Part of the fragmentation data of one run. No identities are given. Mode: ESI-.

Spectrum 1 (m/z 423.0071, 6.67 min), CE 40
-----
#1 [362.995,100]
#2 [382.991,86]
#3 [402.996,85]
#4 [217.258,78]
#5 [314.985,65]
#6 [342.987,65]
#7 [278.989,40]
#8 [276.992,25]
#9 [298.996,24]
#10 [334.998,22]
#11 [300.992,21]
#12 [218.985,20]
#13 [295.003,20]
#14 [355.252,19]
#15 [274.996,19]
#16 [316.986,17]
#17 [89.024,17]
#18 [302.989,16]
-----

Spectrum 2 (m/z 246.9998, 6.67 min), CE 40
-----
#1 [247.000,100]
#2 [226.993,44]
#3 [178.992,34]
#4 [198.998,23]
#5 [206.987,22]
#6 [110.975,11]
#7 [140.995,10]
#8 [178.948,10]
#9 [130.991,6]
#10 [150.953,6]
#11 [180.989,4]
#12 [176.996,4]
#13 [108.990,3]
#14 [161.001,2]
#15 [190.993,2]
#16 [178.964,2]
-----

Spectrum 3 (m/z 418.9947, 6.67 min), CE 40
-----
#1 [378.991,100]
#2 [399.001,93]
#3 [358.992,80]
#4 [338.995,73]
#5 [300.985,46]
#6 [290.991,39]
#7 [302.991,29]
#8 [318.990,28]
#9 [266.989,23]
#10 [330.987,23]
#11 [309.989,23]
#12 [216.991,21]
#13 [328.990,21]
#14 [264.991,20]
#15 [252.990,20]
#16 [350.991,17]
#17 [92.995,17]
#18 [310.997,16]
-----

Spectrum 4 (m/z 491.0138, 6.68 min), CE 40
-----
#1 [471.003,100]
#2 [450.994,94]
#3 [301.002,78]
#4 [390.991,58]
#5 [430.991,53]
#6 [366.988,52]
#7 [410.993,42]
#8 [362.990,40]
#9 [364.984,39]
#10 [314.990,33]
#11 [350.990,32]
#12 [370.987,27]
#13 [342.987,27]
#14 [250.996,25]
#15 [68.995,25]
#16 [278.991,23]
#17 [254.989,22]
#18 [384.993,21]
-----

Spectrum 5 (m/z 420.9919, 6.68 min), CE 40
-----
#1 [401.004,100]
#2 [340.994,90]
#3 [360.998,85]
#4 [264.989,65]
#5 [380.992,65]
#6 [148.956,63]
#7 [300.990,55]
#8 [320.999,43]
#9 [352.989,37]
#10 [312.994,32]
#11 [316.987,31]
#12 [314.990,31]
#13 [292.987,30]
#14 [216.991,26]
#15 [266.990,25]
#16 [284.934,25]
#17 [228.991,24]
#18 [290.990,20]
-----

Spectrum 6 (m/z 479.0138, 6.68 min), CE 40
-----
#1 [479.010,100]
#2 [213.878,61]
#3 [458.995,46]
#4 [419.001,41]
#5 [439.004,37]
#6 [213.914,22]
#7 [378.989,21]
#8 [399.000,20]
#9 [350.995,18]
#10 [352.993,17]
#11 [301.000,16]
#12 [213.838,16]
#13 [330.982,15]
#14 [302.990,14]
#15 [264.991,14]
#16 [262.998,14]
#17 [390.989,13]
#18 [154.995,12]
-----

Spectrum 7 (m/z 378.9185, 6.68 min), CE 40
-----
#1 [174.955,100]
#2 [146.960,44]
#3 [311.223,42]
#4 [242.944,25]
#5 [293.212,13]
#6 [338.985,13]
#7 [358.992,12]
#8 [290.985,11]
#9 [318.979,9]
#10 [315.194,9]
#11 [171.102,8]
#12 [333.205,8]
#13 [118.965,4]
-----

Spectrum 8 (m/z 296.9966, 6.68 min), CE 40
-----
#1 [296.996,100]
#2 [276.989,43]
#3 [256.983,40]
#4 [228.989,31]
#5 [248.996,19]
#6 [190.993,9]
#7 [149.009,5]
#8 [219.973,5]
#9 [178.994,4]
#10 [264.988,4]
#11 [140.997,4]
#12 [160.977,4]
#13 [209.005,4]
#14 [268.987,3]
#15 [132.982,3]
#16 [236.999,3]
#17 [219.998,3]
#18 [92.928,3]
-----

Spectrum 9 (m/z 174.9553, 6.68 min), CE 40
-----
#1 [146.960,100]
#2 [118.965,31]
#3 [174.955,16]
-----

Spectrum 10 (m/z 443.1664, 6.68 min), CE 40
-----
#1 [112.985,100]
#2 [213.825,98]
#3 [329.174,93]
#4 [102.956,85]
#5 [402.997,66]
#6 [422.996,65]
#7 [383.000,52]
#8 [362.996,44]
#9 [314.992,40]
#10 [213.852,39]
#11 [300.987,39]
#12 [342.989,38]
#13 [238.932,38]
#14 [137.098,32]
#15 [307.197,26]
#16 [245.120,22]
#17 [375.184,22]
#18 [276.990,15]
-----

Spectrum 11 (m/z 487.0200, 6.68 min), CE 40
-----
#1 [467.016,100]
#2 [447.008,98]
#3 [301.004,93]
#4 [302.990,89]
#5 [406.996,79]
#6 [322.999,75]
#7 [426.992,69]
#8 [343.004,64]
#9 [290.990,50]
#10 [338.991,47]
#11 [386.991,45]
#12 [366.986,44]
#13 [300.961,35]
#14 [99.044,35]
#15 [57.034,34]
#16 [363.007,33]
#17 [316.987,30]
#18 [319.001,29]
-----

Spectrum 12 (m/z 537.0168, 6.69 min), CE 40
-----
#1 [214.971,100]
#2 [301.002,29]
#3 [372.995,28]
#4 [352.988,27]
#5 [112.985,27]
#6 [476.996,16]
#7 [413.009,16]
#8 [392.998,14]
#9 [517.003,14]
#10 [497.004,14]
#11 [456.996,11]
#12 [180.975,11]
#13 [265.147,11]
#14 [340.989,10]
#15 [416.994,9]
#16 [436.998,9]
#17 [96.959,8]
#18 [128.145,8]
-----

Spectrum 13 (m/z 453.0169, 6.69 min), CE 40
-----
#1 [112.984,100]
#2 [248.960,41]
#3 [180.972,22]
#4 [214.228,11]
#5 [432.994,4]
#6 [316.948,4]
-----

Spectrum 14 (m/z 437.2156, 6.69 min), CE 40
-----
#1 [437.215,100]
#2 [369.228,70]
#3 [391.145,29]
#4 [376.994,25]
#5 [397.000,24]
#6 [417.002,22]
#7 [356.994,20]
#8 [300.989,16]
#9 [225.149,15]
#10 [336.997,13]
#11 [290.991,12]
#12 [164.928,11]
#13 [288.995,10]
#14 [309.000,9]
#15 [252.993,8]
#16 [240.993,7]
#17 [326.992,7]
#18 [345.144,7]
-----

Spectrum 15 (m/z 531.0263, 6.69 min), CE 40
-----
#1 [451.003,100]
#2 [491.002,94]
#3 [471.000,91]
#4 [511.003,83]
#5 [301.002,79]
#6 [410.995,78]
#7 [190.929,76]
#8 [326.991,71]
#9 [59.013,68]
#10 [407.016,65]
#11 [436.226,63]
#12 [362.995,53]
#13 [366.998,52]
#14 [387.007,50]
#15 [387.095,49]
#16 [402.984,48]
#17 [92.995,48]
#18 [289.102,47]
-----

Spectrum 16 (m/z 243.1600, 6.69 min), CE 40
-----
#1 [174.955,100]
#2 [146.960,71]
#3 [243.160,30]
#4 [118.965,16]
#5 [225.149,15]
#6 [181.159,10]
#7 [202.993,4]
-----

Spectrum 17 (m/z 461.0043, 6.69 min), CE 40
-----
#1 [214.889,100]
#2 [441.001,56]
#3 [421.003,40]
#4 [380.994,36]
#5 [400.997,34]
#6 [301.000,31]
#7 [352.991,30]
#8 [314.991,28]
#9 [264.993,28]
#10 [360.995,23]
#11 [312.994,21]
#12 [292.986,17]
#13 [347.156,16]
#14 [340.993,15]
#15 [214.914,15]
#16 [302.991,15]
#17 [372.996,14]
#18 [296.999,12]
-----

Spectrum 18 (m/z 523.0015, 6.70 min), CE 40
-----
#1 [112.985,100]
#2 [301.000,96]
#3 [503.008,73]
#4 [482.999,62]
#5 [378.984,49]
#6 [442.989,47]
#7 [290.988,39]
#8 [463.006,35]
#9 [423.007,34]
#10 [204.992,31]
#11 [416.995,31]
#12 [326.993,30]
#13 [394.994,26]
#14 [203.969,22]
#15 [114.990,20]
-----

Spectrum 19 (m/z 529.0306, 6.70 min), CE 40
-----
#1 [300.976,100]
#2 [509.014,81]
#3 [489.005,43]
#4 [449.013,39]
#5 [469.004,38]
#6 [388.994,28]
#7 [297.004,28]
#8 [112.986,23]
#9 [345.982,23]
#10 [428.996,21]
-----

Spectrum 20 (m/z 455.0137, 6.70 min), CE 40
-----
#1 [455.008,100]
#2 [414.998,46]
#3 [435.002,43]
#4 [374.986,38]
#5 [394.990,37]
#6 [290.986,37]
#7 [112.984,30]
#8 [326.991,29]
#9 [354.989,25]
#10 [331.003,19]
#11 [301.005,18]
#12 [310.995,13]
#13 [288.992,13]
#14 [278.989,13]
#15 [252.991,11]
#16 [216.991,11]
#17 [328.983,10]
#18 [346.995,10]
-----

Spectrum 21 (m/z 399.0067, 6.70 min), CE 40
-----
#1 [399.002,100]
#2 [338.994,50]
#3 [378.997,45]
#4 [358.990,45]
#5 [318.988,30]
#6 [214.207,27]
#7 [290.990,25]
#8 [214.181,23]
#9 [317.209,19]
#10 [300.994,13]
#11 [252.993,10]
#12 [271.004,10]
#13 [288.994,9]
#14 [310.998,9]
#15 [240.992,9]
#16 [353.234,8]
#17 [331.252,8]
#18 [298.996,8]
-----

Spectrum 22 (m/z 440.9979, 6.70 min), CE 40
-----
#1 [441.004,100]
#2 [214.135,75]
#3 [174.956,56]
#4 [304.914,51]
#5 [421.005,50]
#6 [400.996,43]
#7 [146.960,36]
#8 [380.989,35]
#9 [361.003,24]
#10 [314.992,23]
#11 [301.003,23]
#12 [352.990,22]
#13 [214.161,20]
#14 [340.995,19]
#15 [316.989,18]
#16 [312.997,16]
#17 [266.989,14]
#18 [264.991,13]
-----

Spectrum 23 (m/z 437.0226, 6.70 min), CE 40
-----
#1 [369.228,100]
#2 [214.888,54]
#3 [397.002,47]
#4 [417.002,47]
#5 [376.995,42]
#6 [356.992,33]
#7 [391.145,30]
#8 [290.985,27]
#9 [164.929,20]
#10 [288.994,18]
#11 [273.000,18]
#12 [336.998,17]
#13 [326.993,16]
#14 [300.984,15]
#15 [252.993,15]
#16 [225.152,15]
#17 [316.991,14]
#18 [174.957,13]
-----

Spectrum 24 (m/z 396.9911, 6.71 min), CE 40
-----
#1 [376.994,100]
#2 [290.985,76]
#3 [356.988,67]
#4 [240.988,40]
#5 [336.999,39]
#6 [328.993,34]
#7 [316.991,29]
#8 [308.995,29]
#9 [329.173,28]
#10 [288.996,27]
#11 [301.002,21]
#12 [351.220,20]
#13 [329.238,19]
#14 [268.989,19]
#15 [245.120,15]
#16 [252.991,13]
#17 [310.996,13]
#18 [326.990,12]
-----

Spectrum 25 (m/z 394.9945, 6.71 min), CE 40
-----
#1 [374.999,100]
#2 [146.938,91]
#3 [190.928,91]
#4 [214.976,86]
#5 [354.994,82]
#6 [314.993,72]
#7 [102.948,65]
#8 [334.988,63]
#9 [326.992,42]
#10 [306.987,33]
#11 [240.992,32]
#12 [328.988,30]
#13 [278.992,25]
#14 [288.995,25]
#15 [295.002,23]
#16 [247.002,21]
#17 [274.997,20]
#18 [258.919,19]
-----

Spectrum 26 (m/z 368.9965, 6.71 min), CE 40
-----
#1 [168.989,100]
#2 [218.986,28]
#3 [328.980,14]
#4 [118.991,12]
#5 [214.156,11]
#6 [348.987,11]
#7 [225.149,9]
#8 [164.927,7]
#9 [300.988,6]
#10 [308.996,6]
#11 [288.986,6]
-----

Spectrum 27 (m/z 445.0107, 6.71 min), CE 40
-----
#1 [445.012,100]
#2 [425.005,40]
#3 [405.003,38]
#4 [364.992,34]
#5 [214.155,34]
#6 [112.984,30]
#7 [384.999,30]
#8 [104.954,22]
#9 [377.200,17]
#10 [345.001,17]
#11 [290.991,16]
#12 [240.935,13]
#13 [309.172,11]
#14 [331.193,11]
#15 [376.989,11]
#16 [300.999,11]
#17 [214.115,11]
#18 [356.986,11]
-----

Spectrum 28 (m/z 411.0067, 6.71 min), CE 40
-----
#1 [350.985,100]
#2 [390.997,92]
#3 [302.985,69]
#4 [370.990,68]
#5 [330.987,56]
#6 [301.006,36]
#7 [264.993,29]
#8 [322.997,22]
#9 [283.003,21]
#10 [343.255,21]
#11 [340.986,16]
#12 [252.991,13]
#13 [262.994,13]
#14 [214.995,12]
#15 [362.990,11]
#16 [342.986,11]
#17 [285.001,11]
#18 [178.993,11]
-----

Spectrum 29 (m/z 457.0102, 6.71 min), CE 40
-----
#1 [437.006,100]
#2 [376.993,93]
#3 [396.999,88]
#4 [416.999,88]
#5 [300.984,47]
#6 [326.991,41]
#7 [356.992,38]
#8 [290.990,37]
#9 [308.999,30]
#10 [288.991,30]
#11 [336.994,29]
#12 [348.993,28]
#13 [240.991,25]
#14 [302.988,24]
#15 [352.991,23]
#16 [340.985,23]
#17 [328.989,21]
#18 [388.986,21]
-----

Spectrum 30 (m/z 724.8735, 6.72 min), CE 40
-----
#1 [213.798,100]
#2 [213.824,69]
#3 [300.975,34]
#4 [568.588,13]
#5 [348.130,12]
#6 [112.985,12]
#7 [682.776,11]
#8 [181.139,11]
#9 [78.984,9]
#10 [98.889,9]
-----

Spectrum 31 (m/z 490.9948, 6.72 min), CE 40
-----
#1 [213.803,100]
#2 [491.000,81]
#3 [450.990,36]
#4 [470.999,35]
#5 [300.990,33]
#6 [410.999,24]
#7 [430.993,20]
#8 [364.990,17]
#9 [366.987,13]
#10 [78.958,12]
#11 [370.998,11]
#12 [390.994,9]
#13 [342.986,9]
#14 [264.993,9]
#15 [218.985,8]
#16 [276.993,8]
#17 [112.985,7]
#18 [288.993,7]
-----

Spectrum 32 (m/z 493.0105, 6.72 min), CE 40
-----
#1 [493.016,100]
#2 [213.781,54]
#3 [473.004,44]
#4 [453.002,41]
#5 [412.988,38]
#6 [433.002,38]
#7 [213.820,25]
#8 [112.986,22]
#9 [276.994,21]
#10 [392.984,16]
#11 [161.025,16]
#12 [326.992,15]
#13 [324.994,14]
#14 [300.986,14]
#15 [116.996,13]
#16 [364.991,12]
#17 [368.983,11]
#18 [174.958,11]
-----

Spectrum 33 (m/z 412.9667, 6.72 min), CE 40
-----
#1 [168.989,100]
#2 [368.977,78]
#3 [214.053,42]
#4 [392.997,42]
#5 [352.993,41]
#6 [372.999,34]
#7 [218.986,33]
#8 [332.995,19]
#9 [306.986,16]
#10 [214.027,15]
#11 [312.997,15]
#12 [264.994,15]
#13 [302.991,15]
#14 [300.996,15]
#15 [240.993,13]
#16 [118.993,13]
#17 [324.997,12]
#18 [228.992,11]
-----

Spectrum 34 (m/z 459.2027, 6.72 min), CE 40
-----
#1 [439.005,100]
#2 [418.990,91]
#3 [399.000,89]
#4 [378.994,74]
#5 [300.995,59]
#6 [358.997,56]
#7 [338.996,49]
#8 [352.989,45]
#9 [350.992,38]
#10 [330.987,32]
#11 [390.991,32]
#12 [290.989,28]
#13 [302.989,28]
#14 [354.984,26]
#15 [288.992,26]
#16 [264.992,25]
#17 [250.995,24]
#18 [319.004,23]
-----

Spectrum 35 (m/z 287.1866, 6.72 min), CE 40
-----
#1 [287.191,100]
#2 [266.991,85]
#3 [241.181,32]
#4 [247.001,22]
#5 [215.275,22]
#6 [225.186,20]
#7 [226.992,19]
#8 [216.989,19]
#9 [219.138,14]
#10 [218.985,10]
#11 [238.993,9]
#12 [178.994,7]
#13 [259.136,7]
#14 [243.140,7]
#15 [154.994,6]
#16 [220.986,6]
#17 [190.993,6]
#18 [207.178,6]
-----

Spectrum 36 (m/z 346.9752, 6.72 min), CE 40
-----
#1 [306.987,100]
#2 [326.993,85]
#3 [280.982,74]
#4 [278.985,61]
#5 [240.989,51]
#6 [216.787,23]
#7 [180.989,23]
#8 [230.985,22]
#9 [216.814,18]
#10 [286.998,17]
#11 [259.002,16]
#12 [190.994,15]
#13 [130.993,13]
#14 [238.996,13]
#15 [298.996,12]
#16 [116.996,11]
#17 [256.986,11]
#18 [300.997,10]
-----

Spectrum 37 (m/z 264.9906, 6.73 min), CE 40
-----
#1 [264.989,100]
#2 [216.989,41]
#3 [96.959,37]
#4 [244.987,34]
#5 [197.154,28]
#6 [178.992,19]
#7 [221.154,14]
#8 [217.120,8]
#9 [237.147,8]
#10 [225.000,5]
#11 [197.005,4]
#12 [128.996,4]
#13 [112.986,3]
#14 [251.129,3]
#15 [194.989,3]
#16 [176.997,3]
#17 [116.995,3]
#18 [214.995,3]
-----

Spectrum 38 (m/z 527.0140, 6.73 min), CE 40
-----
#1 [216.856,100]
#2 [216.829,58]
#3 [466.992,50]
#4 [507.019,50]
#5 [300.996,49]
#6 [487.008,40]
#7 [446.998,37]
#8 [330.983,35]
#9 [426.993,32]
#10 [272.092,32]
#11 [216.992,26]
#12 [314.989,21]
#13 [264.995,19]
#14 [64.012,19]
#15 [174.159,19]
#16 [115.061,18]
#17 [410.401,17]
-----

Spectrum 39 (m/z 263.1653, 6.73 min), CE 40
-----
#1 [263.165,100]
#2 [219.175,8]
#3 [242.990,7]
#4 [223.001,6]
#5 [235.170,5]
#6 [205.159,5]
#7 [160.089,4]
#8 [202.992,4]
#9 [243.014,3]
#10 [194.988,3]
#11 [214.992,3]
#12 [162.104,2]
#13 [245.158,2]
#14 [178.994,2]
#15 [217.162,1]
#16 [194.097,1]
#17 [128.996,1]
#18 [222.983,1]
-----

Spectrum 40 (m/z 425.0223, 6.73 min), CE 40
-----
#1 [364.994,100]
#2 [404.995,85]
#3 [384.996,75]
#4 [324.996,48]
#5 [300.990,32]
#6 [290.990,32]
#7 [276.992,27]
#8 [344.993,27]
#9 [357.270,27]
#10 [314.990,20]
#11 [296.997,19]
#12 [376.989,18]
#13 [278.986,18]
#14 [240.992,16]
#15 [304.988,14]
#16 [316.985,14]
#17 [268.986,13]
#18 [266.990,13]
-----

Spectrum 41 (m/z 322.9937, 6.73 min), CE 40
-----
#1 [322.998,100]
#2 [302.992,72]
#3 [214.211,43]
#4 [282.985,39]
#5 [216.989,37]
#6 [262.992,25]
#7 [254.990,21]
#8 [283.014,18]
#9 [214.993,15]
#10 [234.999,14]
#11 [116.996,8]
#12 [92.996,8]
#13 [166.994,8]
#14 [178.994,8]
#15 [266.990,7]
#16 [187.000,7]
#17 [242.989,7]
#18 [300.972,6]
-----

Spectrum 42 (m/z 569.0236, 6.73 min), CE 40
-----
#1 [569.019,100]
#2 [300.992,90]
#3 [364.989,70]
#4 [384.992,66]
#5 [404.997,40]
#6 [288.993,29]
#7 [234.920,29]
#8 [488.998,29]
#9 [448.994,28]
#10 [192.990,24]
#11 [71.982,24]
-----

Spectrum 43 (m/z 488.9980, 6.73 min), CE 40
-----
#1 [301.001,100]
#2 [469.008,98]
#3 [148.956,92]
#4 [428.997,89]
#5 [449.000,66]
#6 [408.993,65]
#7 [284.935,61]
#8 [388.991,52]
#9 [216.945,40]
#10 [348.997,38]
#11 [120.962,36]
#12 [292.989,35]
#13 [314.987,35]
#14 [340.990,34]
#15 [92.995,33]
#16 [264.993,30]
#17 [400.996,30]
#18 [352.990,28]
-----

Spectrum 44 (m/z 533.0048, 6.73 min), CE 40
-----
#1 [213.934,100]
#2 [533.005,57]
#3 [213.908,35]
#4 [513.014,30]
#5 [300.974,18]
#6 [59.013,18]
#7 [473.004,17]
#8 [452.999,17]
#9 [349.010,10]
#10 [309.000,10]
#11 [412.995,10]
#12 [432.990,9]
#13 [389.024,9]
#14 [273.002,8]
-----

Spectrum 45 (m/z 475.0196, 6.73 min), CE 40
-----
#1 [454.995,100]
#2 [215.894,90]
#3 [434.991,85]
#4 [415.001,75]
#5 [215.867,66]
#6 [374.995,61]
#7 [395.000,60]
#8 [326.994,55]
#9 [301.002,30]
#10 [328.986,29]
#11 [354.987,25]
#12 [290.991,24]
#13 [318.986,22]
#14 [286.996,21]
#15 [300.968,19]
#16 [98.888,17]
#17 [340.987,17]
#18 [190.011,16]
-----

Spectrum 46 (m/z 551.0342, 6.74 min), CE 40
-----
#1 [511.012,100]
#2 [531.011,87]
#3 [346.998,85]
#4 [326.989,68]
#5 [301.011,65]
#6 [387.012,58]
#7 [491.001,48]
#8 [471.001,45]
#9 [300.974,40]
#10 [367.005,39]
#11 [450.991,38]
#12 [407.018,35]
#13 [112.985,32]
#14 [119.919,29]
-----

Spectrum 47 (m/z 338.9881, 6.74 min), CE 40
-----
#1 [290.985,100]
#2 [318.989,77]
#3 [278.991,63]
#4 [298.999,55]
#5 [259.001,36]
#6 [250.997,33]
#7 [268.989,27]
#8 [240.993,25]
#9 [252.992,22]
#10 [271.003,20]
#11 [288.995,19]
#12 [116.996,19]
#13 [202.995,16]
#14 [223.002,16]
#15 [92.996,16]
#16 [232.987,14]
#17 [96.960,12]
#18 [204.991,12]
-----

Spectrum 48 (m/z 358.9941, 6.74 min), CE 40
-----
#1 [358.991,100]
#2 [338.994,48]
#3 [290.986,38]
#4 [318.987,37]
#5 [214.987,17]
#6 [298.999,10]
#7 [252.992,9]
#8 [215.012,8]
#9 [92.995,8]
#10 [271.002,7]
#11 [288.993,7]
#12 [292.988,7]
#13 [250.996,6]
#14 [254.989,6]
#15 [202.994,6]
#16 [242.989,6]
#17 [278.989,6]
#18 [112.985,5]
-----

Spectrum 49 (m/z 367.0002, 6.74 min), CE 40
-----
#1 [326.993,100]
#2 [346.990,97]
#3 [306.987,66]
#4 [278.990,45]
#5 [240.988,39]
#6 [300.980,28]
#7 [286.997,27]
#8 [259.001,19]
#9 [266.991,19]
#10 [276.992,19]
#11 [298.996,18]
#12 [316.985,15]
#13 [238.994,14]
#14 [290.989,14]
#15 [318.981,12]
#16 [216.992,11]
#17 [252.993,10]
#18 [202.994,10]
-----

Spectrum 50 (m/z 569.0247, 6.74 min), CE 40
-----
#1 [215.827,100]
#2 [529.016,26]
#3 [509.002,18]
#4 [300.969,18]
#5 [364.987,16]
#6 [301.006,16]
#7 [405.002,14]
#8 [445.009,14]
#9 [215.805,13]
#10 [425.002,13]
#11 [384.996,13]
#12 [549.024,12]
#13 [468.992,11]
#14 [288.910,10]
#15 [462.988,10]
#16 [268.014,9]
#17 [98.874,8]
-----

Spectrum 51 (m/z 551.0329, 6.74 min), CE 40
-----
#1 [215.021,100]
#2 [511.013,26]
#3 [300.985,25]
#4 [407.016,19]
#5 [531.009,18]
#6 [346.996,16]
#7 [326.991,16]
#8 [367.002,15]
#9 [471.002,15]
#10 [378.987,12]
#11 [112.985,11]
#12 [491.002,10]
#13 [332.220,10]
#14 [387.008,10]
#15 [346.910,9]
#16 [68.919,8]
-----

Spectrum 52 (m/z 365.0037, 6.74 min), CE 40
-----
#1 [344.988,100]
#2 [278.986,96]
#3 [324.998,76]
#4 [276.988,54]
#5 [301.004,52]
#6 [316.989,48]
#7 [228.991,36]
#8 [304.993,34]
#9 [296.999,33]
#10 [266.990,29]
#11 [160.977,27]
#12 [264.991,24]
#13 [300.962,16]
#14 [228.967,16]
#15 [92.995,15]
#16 [240.990,15]
#17 [116.995,13]
#18 [248.996,12]
-----

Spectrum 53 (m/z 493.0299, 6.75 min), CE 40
-----
#1 [213.810,100]
#2 [473.004,88]
#3 [213.770,87]
#4 [453.001,87]
#5 [412.997,61]
#6 [432.998,59]
#7 [326.993,54]
#8 [364.990,41]
#9 [372.999,41]
#10 [392.986,33]
#11 [276.991,32]
#12 [112.985,31]
#13 [300.986,31]
#14 [92.996,25]
#15 [174.957,24]
#16 [108.990,23]
#17 [161.025,23]
#18 [476.882,21]
-----

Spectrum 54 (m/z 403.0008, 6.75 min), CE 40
-----
#1 [402.997,100]
#2 [382.990,45]
#3 [362.995,40]
#4 [342.989,35]
#5 [314.985,31]
#6 [316.989,18]
#7 [266.990,16]
#8 [323.000,13]
#9 [301.009,13]
#10 [302.993,12]
#11 [283.002,9]
#12 [278.990,8]
#13 [334.995,7]
#14 [298.993,7]
#15 [274.996,7]
#16 [264.993,6]
#17 [154.993,6]
#18 [247.002,6]
-----

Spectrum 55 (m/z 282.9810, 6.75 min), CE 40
-----
#1 [216.989,100]
#2 [254.985,40]
#3 [262.997,35]
#4 [216.803,34]
#5 [214.992,26]
#6 [166.992,23]
#7 [242.990,22]
#8 [234.999,21]
#9 [116.996,19]
#10 [268.041,18]
#11 [92.995,16]
#12 [215.168,14]
#13 [194.989,12]
#14 [223.002,12]
#15 [202.994,9]
#16 [222.982,9]
#17 [178.993,8]
#18 [176.998,7]
-----

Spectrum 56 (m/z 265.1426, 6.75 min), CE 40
-----
#1 [96.959,100]
#2 [216.989,97]
#3 [244.982,73]
#4 [178.992,43]
#5 [197.154,37]
#6 [221.154,22]
#7 [59.013,17]
#8 [237.149,14]
#9 [224.999,11]
#10 [217.123,9]
#11 [112.985,9]
#12 [214.995,9]
#13 [176.997,8]
#14 [204.992,7]
#15 [166.993,6]
#16 [116.996,6]
#17 [221.120,6]
#18 [197.003,5]
-----

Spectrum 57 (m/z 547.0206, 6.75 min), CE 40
-----
#1 [300.998,100]
#2 [547.014,98]
#3 [527.016,68]
#4 [507.010,41]
#5 [487.014,34]
#6 [264.991,32]
#7 [402.992,29]
#8 [466.998,29]
#9 [108.990,26]
#10 [447.000,26]
#11 [339.005,25]
#12 [96.970,24]
#13 [230.911,24]
#14 [371.234,23]
#15 [194.185,23]
#16 [350.218,22]
#17 [163.116,21]
-----

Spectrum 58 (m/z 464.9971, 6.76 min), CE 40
-----
#1 [464.998,100]
#2 [445.005,46]
#3 [364.993,34]
#4 [404.995,32]
#5 [425.004,29]
#6 [96.960,25]
#7 [290.988,20]
#8 [384.996,18]
#9 [318.983,15]
#10 [252.992,14]
#11 [340.988,14]
#12 [288.993,14]
#13 [301.002,14]
#14 [344.997,13]
#15 [276.992,12]
#16 [316.986,12]
#17 [356.997,12]
#18 [152.997,12]
-----

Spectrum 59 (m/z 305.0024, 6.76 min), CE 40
-----
#1 [174.955,100]
#2 [146.960,67]
#3 [264.993,31]
#4 [284.995,20]
#5 [216.988,12]
#6 [118.965,12]
#7 [244.987,11]
#8 [215.951,7]
#9 [178.994,6]
#10 [256.987,6]
#11 [228.992,5]
#12 [276.993,4]
#13 [154.993,4]
-----

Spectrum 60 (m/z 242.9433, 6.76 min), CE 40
-----
#1 [174.955,100]
#2 [146.960,71]
#3 [118.965,14]
#4 [225.149,7]
-----

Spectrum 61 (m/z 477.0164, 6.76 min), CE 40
-----
#1 [477.010,100]
#2 [300.989,62]
#3 [456.997,55]
#4 [417.000,47]
#5 [436.991,45]
#6 [376.992,31]
#7 [396.996,25]
#8 [356.995,18]
#9 [288.992,17]
#10 [352.987,14]
#11 [336.991,13]
#12 [388.982,12]
#13 [290.989,12]
#14 [292.989,11]
#15 [332.999,10]
#16 [152.995,10]
#17 [390.983,10]
#18 [340.988,10]
-----

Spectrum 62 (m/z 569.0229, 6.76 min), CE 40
-----
#1 [214.049,100]
#2 [300.974,15]
#3 [364.987,13]
#4 [384.994,11]
#5 [404.998,10]
#6 [549.018,9]
#7 [198.999,7]
#8 [385.411,7]
#9 [425.004,7]
#10 [112.986,7]
#11 [116.996,7]
#12 [86.986,7]
#13 [385.343,6]
#14 [400.995,6]
#15 [468.997,6]
#16 [508.995,6]
#17 [134.850,6]
#18 [51.957,6]
-----

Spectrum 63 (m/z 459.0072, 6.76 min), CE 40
-----
#1 [459.004,100]
#2 [215.070,62]
#3 [438.998,39]
#4 [398.995,35]
#5 [378.998,31]
#6 [418.996,30]
#7 [301.000,28]
#8 [215.096,25]
#9 [338.992,19]
#10 [302.987,14]
#11 [350.991,14]
#12 [352.985,13]
#13 [338.947,10]
#14 [390.988,10]
#15 [323.002,10]
#16 [354.984,9]
#17 [359.006,9]
#18 [288.989,9]
-----

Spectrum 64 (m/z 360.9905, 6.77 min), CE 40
-----
#1 [340.994,100]
#2 [300.997,94]
#3 [214.770,73]
#4 [320.998,71]
#5 [252.988,61]
#6 [254.986,55]
#7 [89.023,44]
#8 [157.011,39]
#9 [280.989,34]
#10 [221.154,34]
#11 [293.177,30]
#12 [272.994,29]
#13 [290.991,27]
#14 [236.108,18]
#15 [92.995,15]
#16 [214.994,13]
#17 [112.985,12]
#18 [264.991,12]
-----

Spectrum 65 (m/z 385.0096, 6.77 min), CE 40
-----
#1 [112.984,100]
#2 [180.972,16]
#3 [248.960,15]
#4 [364.994,5]
#5 [214.025,4]
-----

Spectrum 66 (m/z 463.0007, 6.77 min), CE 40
-----
#1 [462.994,100]
#2 [402.991,54]
#3 [443.003,53]
#4 [422.988,42]
#5 [300.971,28]
#6 [383.001,27]
#7 [301.015,26]
#8 [102.949,25]
#9 [190.930,25]
#10 [362.992,22]
#11 [342.986,16]
#12 [146.938,15]
#13 [314.989,15]
#14 [376.990,14]
#15 [290.990,13]
#16 [240.991,13]
#17 [354.986,12]
#18 [99.093,11]
-----

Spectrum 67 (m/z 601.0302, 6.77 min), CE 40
-----
#1 [300.984,100]
#2 [187.097,41]
#3 [516.184,39]
#4 [353.955,37]
#5 [389.372,37]
-----

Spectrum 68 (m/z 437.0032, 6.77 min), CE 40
-----
#1 [437.006,100]
#2 [214.261,62]
#3 [396.989,54]
#4 [376.995,52]
#5 [417.000,48]
#6 [164.927,28]
#7 [300.988,27]
#8 [356.992,25]
#9 [288.995,19]
#10 [309.001,19]
#11 [336.996,18]
#12 [326.992,17]
#13 [369.234,17]
#14 [290.990,16]
#15 [316.988,13]
#16 [252.990,13]
#17 [232.917,12]
#18 [328.989,12]
-----

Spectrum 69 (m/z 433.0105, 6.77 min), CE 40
-----
#1 [433.006,100]
#2 [412.992,55]
#3 [372.990,36]
#4 [392.996,34]
#5 [352.994,31]
#6 [300.993,22]
#7 [333.002,19]
#8 [284.977,17]
#9 [328.989,16]
#10 [240.992,15]
#11 [276.994,15]
#12 [228.991,12]
#13 [324.992,11]
#14 [266.989,11]
#15 [364.988,11]
#16 [314.989,11]
#17 [326.989,11]
#18 [278.988,10]
-----

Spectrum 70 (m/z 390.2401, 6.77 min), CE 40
-----
#1 [390.240,100]
#2 [175.014,9]
#3 [372.229,8]
#4 [248.104,7]
#5 [215.804,7]
#6 [305.175,5]
#7 [300.985,2]
#8 [232.087,1]
#9 [100.077,1]
#10 [350.993,1]
#11 [370.999,1]
#12 [370.004,1]
#13 [288.176,1]
#14 [101.060,1]
#15 [190.156,1]
#16 [309.386,1]
#17 [300.138,1]
#18 [52.938,1]
-----

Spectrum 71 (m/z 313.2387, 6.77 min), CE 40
-----
#1 [313.238,100]
#2 [272.998,15]
#3 [252.987,12]
#4 [292.991,10]
#5 [215.985,7]
#6 [264.987,7]
#7 [244.983,7]
#8 [178.993,5]
#9 [216.011,4]
#10 [295.230,4]
#11 [216.991,4]
#12 [228.992,4]
#13 [300.996,3]
#14 [146.961,3]
#15 [197.003,2]
#16 [140.996,2]
#17 [183.140,2]
#18 [176.960,2]
-----

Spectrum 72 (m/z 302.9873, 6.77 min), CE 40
-----
#1 [282.986,100]
#2 [213.867,50]
#3 [216.989,49]
#4 [254.990,22]
#5 [262.998,21]
#6 [214.992,16]
#7 [166.992,15]
#8 [116.995,13]
#9 [301.001,13]
#10 [92.994,13]
#11 [235.002,12]
#12 [242.991,8]
#13 [166.925,8]
#14 [271.195,8]
#15 [78.958,5]
#16 [154.993,5]
#17 [140.996,5]
#18 [138.929,5]
-----

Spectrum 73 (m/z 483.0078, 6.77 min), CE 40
-----
#1 [215.079,100]
#2 [483.001,96]
#3 [443.003,39]
#4 [423.000,34]
#5 [463.002,32]
#6 [300.988,28]
#7 [402.991,27]
#8 [338.989,15]
#9 [382.996,12]
#10 [326.986,11]
#11 [362.991,10]
#12 [290.990,10]
#13 [318.985,10]
#14 [314.988,9]
#15 [276.993,9]
#16 [169.123,9]
#17 [66.072,8]
#18 [238.993,8]
-----

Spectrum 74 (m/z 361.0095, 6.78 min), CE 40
-----
#1 [300.996,100]
#2 [340.993,77]
#3 [320.996,71]
#4 [157.011,47]
#5 [89.023,45]
#6 [252.987,39]
#7 [272.995,38]
#8 [254.985,38]
#9 [280.988,30]
#10 [290.991,24]
#11 [236.108,23]
#12 [221.157,23]
#13 [293.181,19]
#14 [266.991,15]
#15 [92.995,13]
#16 [312.993,11]
#17 [112.986,11]
#18 [264.992,11]
-----

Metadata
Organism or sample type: Triticum aestivum
Acquired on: Thermo Q Exactive HF-X Orbitrap
Preparation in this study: Grains (100 mg) ground in liquid nitrogen, extracted with 80% methanol, diluted to 53% methanol. Hypersil Gold C18 column, 12-min gradient, Q Exactive HF-X, positive and negative polarity.
Sample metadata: extract: 80% methanol; strain: Zhengmai 7698; material: grain; method: negative polarity, C18; chromatography: Reversed phase; Thermo Hypersil GOLD C18 (100 x 2.1mm, 1.9um)
Dataset: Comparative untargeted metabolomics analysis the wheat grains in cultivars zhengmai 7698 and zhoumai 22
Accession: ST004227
